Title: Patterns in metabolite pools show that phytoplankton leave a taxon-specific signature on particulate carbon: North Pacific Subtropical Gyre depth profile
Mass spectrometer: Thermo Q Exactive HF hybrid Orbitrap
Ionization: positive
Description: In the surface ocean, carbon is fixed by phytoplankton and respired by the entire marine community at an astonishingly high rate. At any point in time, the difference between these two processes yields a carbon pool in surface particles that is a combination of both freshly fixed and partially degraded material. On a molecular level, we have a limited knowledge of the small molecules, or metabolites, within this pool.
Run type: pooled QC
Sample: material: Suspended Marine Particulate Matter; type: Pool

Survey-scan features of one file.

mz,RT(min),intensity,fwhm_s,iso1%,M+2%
245.972,0.61,7.2e5,2,-,-
169.564,0.61,7.2e5,3,-,-
221.971,0.61,7.2e5,2,-,-
221.958,0.61,6.9e5,2,-,-
278.028,0.61,6.6e5,2,-,-
317.467,0.61,6.4e5,3,61,-
291.943,0.61,6.4e5,2,-,-
332.938,0.61,6.4e5,2,49,-
325.455,0.61,6.4e5,2,-,-
149.008,0.61,6.2e5,4,-,-
413.899,0.61,6.2e5,3,-,-
364.911,0.61,6.0e5,2,70,-
146.975,0.61,5.9e5,2,-,-
121.993,0.61,5.9e5,2,-,-
140.503,0.61,5.8e5,3,-,-
173.990,0.61,5.7e5,3,-,-
234.464,0.61,5.7e5,2,-,-
285.427,0.61,5.6e5,2,-,-
160.499,0.61,5.6e5,3,-,-
232.449,0.61,5.5e5,2,-,-
332.604,0.61,5.5e5,2,-,-
282.956,0.61,5.2e5,3,-,-
250.473,0.61,5.1e5,2,-,-
209.446,0.61,5.1e5,2,-,-
139.985,0.61,5.0e5,2,-,-
290.981,0.61,5.0e5,3,-,-
162.504,0.61,5.0e5,2,-,-
149.478,0.61,4.8e5,2,-,-
212.952,0.61,4.8e5,2,-,-
311.999,0.61,4.7e5,3,-,-
213.969,0.61,4.5e5,3,-,-
140.534,0.61,4.3e5,2,-,-
378.434,0.61,4.3e5,3,-,-
169.065,0.61,4.2e5,3,-,-
284.004,0.61,4.2e5,3,-,-
391.909,0.61,4.1e5,2,-,-
480.855,0.61,4.1e5,2,-,-
299.443,0.61,4.0e5,3,59,-
351.912,0.61,4.0e5,2,-,-
111.533,0.61,4.0e5,3,-,-
360.410,0.61,4.0e5,3,-,-
303.451,0.61,4.0e5,2,-,-
263.050,0.61,3.9e5,3,-,-
300.441,0.61,3.9e5,2,-,-
406.887,0.61,3.8e5,2,-,-
171.508,0.61,3.8e5,2,-,-
327.422,0.61,3.8e5,2,-,-
472.866,0.61,3.8e5,3,-,-
255.012,0.61,3.7e5,2,-,-
503.871,0.61,3.7e5,2,51,-
452.893,0.61,3.6e5,2,-,-
359.411,0.61,3.6e5,2,70,-
118.473,0.61,3.6e5,2,-,-
309.939,0.61,3.5e5,4,-,-
277.439,0.61,3.5e5,2,-,-
252.963,0.61,3.5e5,2,-,-
159.500,0.62,4.8e6,2,13,-
140.003,0.62,2.5e6,3,-,-
147.992,0.62,2.3e6,2,-,-
233.466,0.62,1.9e6,2,26,-
293.434,0.62,1.4e6,2,50,-
195.959,0.62,1.2e6,3,-,-
312.931,0.62,1.1e6,2,25,-
197.992,0.62,1.1e6,3,-,-
158.483,0.62,1.1e6,2,-,-
242.484,0.62,1.0e6,2,29,-
294.433,0.62,8.5e5,2,-,-
436.915,0.62,8.4e5,3,37,42
136.484,0.62,7.6e5,2,-,-
284.429,0.62,7.3e5,2,-,-
431.936,0.62,7.0e5,3,-,-
291.961,0.62,6.5e5,3,-,-
223.986,0.62,6.4e5,3,-,-
424.898,0.62,6.0e5,2,34,83
373.916,0.62,5.9e5,2,50,-
295.462,0.62,5.9e5,3,-,-
385.424,0.62,5.7e5,2,41,-
447.914,0.62,5.7e5,2,-,-
365.909,0.62,5.4e5,2,-,-
332.955,0.62,5.4e5,3,-,-
218.452,0.62,5.3e5,2,-,-
301.423,0.62,5.2e5,2,-,-
365.927,0.62,5.2e5,3,62,-
292.959,0.62,5.2e5,3,-,-
356.922,0.62,5.1e5,2,56,-
263.934,0.62,5.0e5,3,-,-
492.363,0.62,5.0e5,2,96,-
350.913,0.62,5.0e5,2,56,-
484.374,0.62,4.8e5,3,68,-
372.899,0.62,4.7e5,2,-,-
324.932,0.62,4.5e5,2,-,-
313.929,0.62,4.5e5,2,-,-
367.400,0.62,4.5e5,2,-,-
177.948,0.62,4.4e5,3,-,-
332.272,0.62,4.3e5,2,-,-
366.926,0.62,4.3e5,3,-,-
314.946,0.62,4.2e5,3,-,-
243.483,0.62,4.2e5,2,-,-
374.914,0.62,4.1e5,2,-,-
260.988,0.62,4.0e5,3,-,-
291.929,0.62,4.0e5,3,-,-
500.352,0.62,3.9e5,1,-,-
148.991,0.62,3.9e5,2,-,-
424.879,0.62,3.9e5,2,-,-
128.495,0.62,3.9e5,3,-,-
281.939,0.62,3.5e5,2,-,-
377.435,0.62,3.5e5,3,-,-
483.875,0.62,3.5e5,3,-,-
219.962,0.62,3.5e5,2,-,-
148.492,0.62,3.4e5,1,-,-
386.423,0.62,3.4e5,2,-,-
171.008,0.62,5.1e6,2,-,-
218.975,0.62,2.8e6,3,-,-
160.516,0.62,1.9e6,3,21,-
305.959,0.62,1.2e6,3,49,-
306.957,0.62,9.5e5,3,45,-
234.482,0.62,9.5e5,2,30,-
313.947,0.62,9.2e5,2,36,-
183.532,0.62,7.9e5,3,-,-
219.468,0.62,6.4e5,2,-,-
172.006,0.62,6.3e5,2,-,-
260.002,0.62,6.0e5,2,-,-
311.458,0.62,5.6e5,2,-,-
173.023,0.62,5.4e5,4,-,-
302.439,0.62,5.3e5,3,-,-
303.469,0.62,5.1e5,3,60,-
156.997,0.62,5.0e5,2,-,-
322.934,0.62,4.5e5,3,-,-
292.461,0.62,4.4e5,3,-,-
238.965,0.62,4.2e5,2,-,-
231.975,0.62,4.1e5,2,-,-
241.454,0.62,4.1e5,2,-,-
318.465,0.62,4.1e5,2,-,-
483.375,0.62,3.5e5,3,-,-
172.024,0.63,2.2e6,3,19,-
221.008,0.63,2.2e6,3,10,11
245.936,0.63,1.5e6,1,-,-
368.940,0.63,1.5e6,1,25,39
185.115,0.63,1.4e6,1,-,-
236.072,0.63,1.2e6,1,-,-
245.990,0.63,9.3e5,3,37,-
487.843,0.63,6.4e5,1,50,-
384.918,0.63,6.2e5,1,-,-
161.515,0.63,5.0e5,4,-,-
180.013,0.63,4.8e5,2,-,-
230.959,0.63,4.1e5,2,-,-
231.956,0.63,3.8e5,1,-,-
511.860,0.63,3.7e5,2,-,-
235.481,0.63,3.7e5,1,-,-
488.877,0.63,3.6e5,1,-,-
246.989,0.63,3.4e5,3,-,-
164.921,0.63,4.5e6,1,-,-
229.959,0.63,4.0e6,2,-,-
142.939,0.63,2.1e6,1,-,-
330.863,0.63,2.0e6,1,-,-
367.906,0.63,1.7e6,1,-,-
222.920,0.63,6.5e5,1,-,-
206.942,0.63,5.9e5,1,-,-
204.909,0.63,5.2e5,2,-,-
228.924,0.64,5.2e5,2,-,-
251.940,0.64,4.6e5,1,-,-
314.779,0.70,2.3e6,1,-,-
372.738,0.70,2.0e6,1,-,-
374.735,0.70,1.6e6,1,-,-
430.697,0.70,1.6e6,1,-,-
316.777,0.70,1.5e6,1,-,-
432.694,0.70,1.4e6,1,-,-
312.782,0.70,1.4e6,2,-,-
292.785,0.70,1.1e6,1,-,-
350.744,0.70,9.8e5,1,-,-
490.653,0.70,9.8e5,1,-,-
370.741,0.70,9.7e5,1,-,-
352.741,0.70,8.9e5,1,-,-
488.656,0.70,8.6e5,1,-,-
294.782,0.70,7.9e5,1,-,-
434.691,0.70,7.3e5,1,-,-
159.017,0.70,7.2e5,2,-,-
428.700,0.70,7.1e5,1,-,-
234.826,0.70,6.8e5,1,-,-
376.732,0.70,6.8e5,1,-,-
290.788,0.70,5.9e5,1,-,-
492.650,0.70,5.8e5,1,-,-
548.612,0.70,5.5e5,1,-,-
476.690,0.70,5.1e5,1,-,-
478.687,0.70,4.8e5,1,-,-
550.609,0.70,4.6e5,1,-,-
606.570,0.70,4.6e5,1,-,-
546.615,0.70,4.5e5,1,-,-
410.699,0.70,4.4e5,1,-,-
348.747,0.70,4.4e5,1,-,-
232.829,0.70,4.2e5,1,-,-
354.738,0.70,4.1e5,1,-,-
318.774,0.70,4.1e5,1,-,-
608.567,0.70,4.0e5,1,-,-
408.702,0.70,3.8e5,1,-,-
526.617,0.70,3.5e5,1,-,-
128.020,0.71,5.6e6,16,3,14
256.821,0.71,5.3e6,1,-,-
254.824,0.71,4.1e6,1,-,-
382.767,0.71,2.8e6,1,-,-
324.808,0.71,2.7e6,1,-,-
196.865,0.71,2.7e6,1,-,-
198.862,0.71,2.7e6,1,-,-
258.818,0.71,2.4e6,2,-,-
322.811,0.71,1.9e6,2,-,-
440.726,0.71,1.8e6,1,-,-
384.764,0.71,1.8e6,1,-,-
380.770,0.71,1.7e6,1,-,-
442.723,0.71,1.5e6,1,-,-
138.907,0.71,1.5e6,1,-,-
302.814,0.71,1.4e6,1,10,54
141.007,0.71,1.3e6,1,13,36
326.805,0.71,1.3e6,1,-,-
96.922,0.71,1.3e6,2,-,-
508.714,0.71,1.2e6,1,-,-
310.846,0.71,1.2e6,2,-,-
360.773,0.71,1.2e6,1,-,-
498.685,0.71,1.1e6,1,-,-
500.682,0.71,1.0e6,1,-,-
428.760,0.71,1.0e6,1,-,-
268.847,0.71,1.0e6,2,-,-
140.904,0.71,1.0e6,1,-,-
438.729,0.71,9.9e5,1,-,-
300.817,0.71,9.1e5,1,-,-
362.770,0.71,9.0e5,1,-,-
510.711,0.71,8.7e5,1,-,-
244.855,0.71,8.3e5,1,-,-
200.859,0.71,8.1e5,1,-,-
242.858,0.71,7.3e5,1,-,-
558.640,0.71,7.3e5,1,-,-
486.719,0.71,7.1e5,1,-,-
418.731,0.71,7.1e5,1,-,-
129.020,0.71,6.9e5,16,-,-
182.033,0.71,6.7e5,2,-,-
358.776,0.71,6.6e5,1,-,-
372.799,0.71,6.5e5,1,-,-
430.757,0.71,6.1e5,1,-,-
426.763,0.71,6.0e5,1,-,-
556.643,0.71,5.9e5,1,-,-
488.716,0.71,5.8e5,1,-,-
420.728,0.71,5.8e5,1,-,-
502.679,0.71,5.5e5,1,-,-
444.720,0.71,5.4e5,1,-,-
314.840,0.71,5.3e5,2,-,-
260.815,0.71,5.2e5,1,-,-
169.046,0.71,5.2e5,3,-,-
386.761,0.71,5.1e5,1,-,-
496.687,0.71,4.9e5,1,-,-
616.599,0.71,4.7e5,1,-,-
272.795,0.71,4.6e5,1,-,-
146.030,0.71,4.3e5,6,-,-
560.638,0.71,4.3e5,1,-,-
184.900,0.71,4.2e5,2,-,-
117.991,0.71,4.1e5,2,-,-
604.633,0.71,3.9e5,1,-,-
416.734,0.71,3.6e5,1,-,-
398.741,0.71,3.5e5,1,-,-
186.897,0.71,3.4e5,2,-,-
364.767,0.71,3.3e5,1,-,-
156.042,0.71,1.9e7,2,5,7
151.035,0.71,1.1e7,10,5,15
206.894,0.71,7.1e6,2,-,-
208.891,0.71,4.6e6,2,-,-
185.115,0.71,3.8e6,3,9,-
266.850,0.71,3.2e6,2,-,-
264.853,0.71,3.2e6,2,-,-
110.009,0.71,2.6e6,9,14,11
392.796,0.71,2.6e6,1,-,-
332.840,0.71,2.1e6,2,-,-
390.799,0.71,1.9e6,1,-,-
334.837,0.71,1.8e6,2,-,-
252.887,0.71,1.5e6,2,12,73
450.755,0.71,1.5e6,1,-,-
460.783,0.71,1.4e6,2,-,-
152.036,0.71,1.4e6,10,-,-
312.843,0.71,1.4e6,2,-,-
320.874,0.71,1.3e6,2,13,78
394.793,0.71,1.2e6,1,-,-
370.801,0.71,1.2e6,2,-,-
518.742,0.71,1.2e6,2,-,-
458.786,0.71,1.1e6,1,-,-
380.830,0.71,1.0e6,2,-,-
157.170,0.71,1.0e6,2,-,-
448.758,0.71,9.6e5,1,-,-
452.752,0.71,9.5e5,1,-,-
200.069,0.71,9.3e5,1,-,-
378.833,0.71,9.2e5,2,-,-
368.804,0.71,7.9e5,1,-,-
438.789,0.71,7.8e5,1,-,-
520.739,0.71,7.3e5,1,-,-
516.745,0.71,7.3e5,1,-,-
210.888,0.71,7.0e5,2,-,-
462.780,0.71,6.8e5,1,-,-
250.051,0.71,6.7e5,3,-,-
506.777,0.71,6.4e5,2,-,-
436.792,0.71,6.1e5,1,-,-
578.698,0.71,5.9e5,1,-,-
336.834,0.71,5.9e5,2,-,-
496.748,0.71,5.9e5,1,-,-
222.868,0.71,5.7e5,2,-,-
268.865,0.71,5.0e5,3,-,-
328.820,0.71,4.9e5,2,-,-
644.689,0.71,4.9e5,1,-,-
326.823,0.71,4.8e5,2,-,-
98.919,0.71,4.6e5,2,-,-
440.786,0.71,4.4e5,1,-,-
498.745,0.71,4.3e5,1,-,-
504.779,0.71,4.2e5,1,-,-
564.735,0.71,4.2e5,1,-,-
382.827,0.71,4.0e5,2,-,-
224.865,0.71,3.9e5,2,-,-
646.685,0.71,3.8e5,1,-,-
494.751,0.71,3.7e5,2,-,-
192.062,0.71,3.4e5,4,-,-
140.068,0.72,4.4e7,2,6,-
216.923,0.72,1.9e7,2,2,35
236.072,0.72,4.4e6,3,10,4
262.916,0.72,2.9e6,2,11,46
342.869,0.72,2.5e6,2,-,-
400.828,0.72,2.3e6,2,-,-
402.825,0.72,2.3e6,2,-,-
274.881,0.72,1.8e6,2,-,-
184.095,0.72,1.7e6,2,-,-
344.866,0.72,1.6e6,2,-,-
278.893,0.72,1.5e6,3,-,-
468.815,0.72,1.4e6,2,-,-
470.812,0.72,1.2e6,2,-,-
232.897,0.72,1.2e6,2,-,-
388.862,0.72,1.2e6,2,-,-
276.879,0.72,1.1e6,2,-,-
528.771,0.72,1.0e6,2,-,-
211.105,0.72,9.2e5,2,-,-
258.131,0.72,9.0e5,2,-,-
526.774,0.72,8.8e5,2,-,-
448.818,0.72,8.0e5,2,-,-
596.759,0.72,7.0e5,1,-,-
404.822,0.72,6.8e5,2,-,-
586.730,0.72,6.6e5,1,-,-
446.821,0.72,6.2e5,2,-,-
336.852,0.72,6.0e5,2,-,-
301.174,0.72,5.8e5,2,-,-
594.762,0.72,5.4e5,1,-,-
516.806,0.72,5.2e5,2,-,-
182.079,0.72,5.2e5,2,-,-
584.733,0.72,4.8e5,1,-,-
654.717,0.72,4.8e5,1,-,-
588.727,0.72,4.6e5,1,-,-
514.809,0.72,4.3e5,2,-,-
530.768,0.72,4.2e5,2,-,-
148.935,0.72,4.1e5,2,-,-
472.809,0.72,4.0e5,1,-,-
662.749,0.72,3.9e5,1,-,-
157.030,0.72,3.9e5,1,-,-
722.705,0.72,3.8e5,1,-,-
338.849,0.72,3.7e5,2,-,-
328.185,0.72,3.7e5,2,-,-
234.894,0.72,3.6e5,2,-,-
137.063,0.72,3.6e5,2,-,-
656.714,0.72,3.5e5,1,-,-
598.755,0.72,3.4e5,1,-,-
226.952,0.72,1.1e7,2,3,-
154.084,0.72,2.9e6,2,6,-
158.964,0.72,2.8e6,2,-,-
410.856,0.72,2.6e6,2,-,-
352.898,0.72,2.6e6,2,-,-
90.977,0.72,2.5e6,2,-,-
272.945,0.72,2.4e6,2,9,13
420.885,0.72,1.9e6,2,-,-
412.854,0.72,1.5e6,2,-,-
330.903,0.72,1.4e6,2,11,45
478.844,0.72,1.2e6,2,-,-
204.957,0.72,1.2e6,2,16,13
488.873,0.72,9.4e5,2,-,-
536.803,0.72,9.3e5,1,-,-
284.910,0.72,8.6e5,2,-,-
538.800,0.72,8.6e5,1,-,-
398.891,0.72,8.5e5,2,-,-
430.914,0.72,8.1e5,2,-,-
546.832,0.72,7.9e5,2,-,-
390.859,0.72,7.6e5,2,-,-
340.932,0.72,7.6e5,2,-,-
480.841,0.72,7.4e5,2,-,-
354.895,0.72,7.3e5,2,-,-
413.267,0.72,6.7e5,3,24,-
604.791,0.72,6.2e5,1,-,-
456.850,0.72,6.1e5,2,-,-
422.882,0.72,5.8e5,2,-,-
294.939,0.72,5.6e5,2,-,-
606.787,0.72,5.1e5,1,-,-
548.829,0.72,5.0e5,2,-,-
458.847,0.72,5.0e5,2,-,-
346.881,0.72,4.9e5,2,-,-
280.890,0.72,4.6e5,2,-,-
664.746,0.72,4.5e5,1,-,-
277.111,0.72,4.5e5,1,-,-
466.878,0.72,4.3e5,2,-,-
242.926,0.72,4.1e5,2,-,-
524.837,0.72,4.0e5,2,-,-
404.840,0.72,3.7e5,2,-,-
400.888,0.72,3.6e5,2,-,-
